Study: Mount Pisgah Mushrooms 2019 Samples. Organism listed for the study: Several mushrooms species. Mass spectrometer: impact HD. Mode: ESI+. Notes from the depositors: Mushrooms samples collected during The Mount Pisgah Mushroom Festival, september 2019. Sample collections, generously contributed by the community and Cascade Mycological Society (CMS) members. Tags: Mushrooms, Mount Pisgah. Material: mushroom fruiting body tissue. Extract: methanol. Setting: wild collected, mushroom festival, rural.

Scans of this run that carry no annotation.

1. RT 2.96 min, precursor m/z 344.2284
344.224/100
256.131/22
274.141/12
228.133/7
257.135/3
229.140/3
259.045/3
308.212/2
158.049/2
146.095/2

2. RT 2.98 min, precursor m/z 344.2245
344.224/100
256.130/28
274.141/18
228.133/7
257.133/4
229.140/3
158.050/3
275.145/2
159.057/2
308.209/2

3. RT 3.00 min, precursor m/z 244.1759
84.051/100
102.064/82
130.062/44
215.089/12
72.049/11
187.057/11
159.061/8
85.056/5
105.044/5
95.032/4

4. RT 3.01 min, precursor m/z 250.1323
159.062/100
161.079/58
88.977/19
160.067/18
109.077/16
86.999/14
127.086/12
104.974/11
79.024/10
105.041/10

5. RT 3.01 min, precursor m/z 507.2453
216.015/100
147.054/81
358.171/77
159.063/73
233.044/73
202.108/64
130.025/62
359.157/51
201.068/27
361.170/23

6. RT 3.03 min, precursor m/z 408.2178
141.104/100
276.169/75
277.173/14
142.108/12
109.074/12
408.221/10
244.141/6
136.038/4
120.055/3
278.174/2

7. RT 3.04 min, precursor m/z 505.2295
159.063/100
358.171/83
216.015/75
233.043/75
147.054/62
130.025/55
359.154/53
202.109/51
250.072/27
201.069/22

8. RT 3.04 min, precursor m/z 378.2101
378.210/100
105.043/30
256.131/8
274.143/4
360.197/3
106.047/2
228.132/1
121.076/1
361.073/1
120.055/1

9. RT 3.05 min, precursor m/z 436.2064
162.001/100
187.097/35
143.989/23
115.990/21
361.170/13
290.130/9
111.090/9
163.003/8
396.230/7
105.044/5

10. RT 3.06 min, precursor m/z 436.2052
162.001/100
187.096/37
143.988/22
115.991/21
290.130/13
163.003/9
361.172/8
111.091/7
188.100/6
163.997/4

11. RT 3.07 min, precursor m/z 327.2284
121.003/100
263.169/18
105.042/13
95.058/10
170.038/10
70.032/9
106.046/8
123.093/7
122.005/7
138.081/7

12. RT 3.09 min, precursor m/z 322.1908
234.097/100
216.085/68
206.100/59
322.191/31
160.091/30
252.109/25
105.043/16
178.102/15
262.167/13
132.057/12
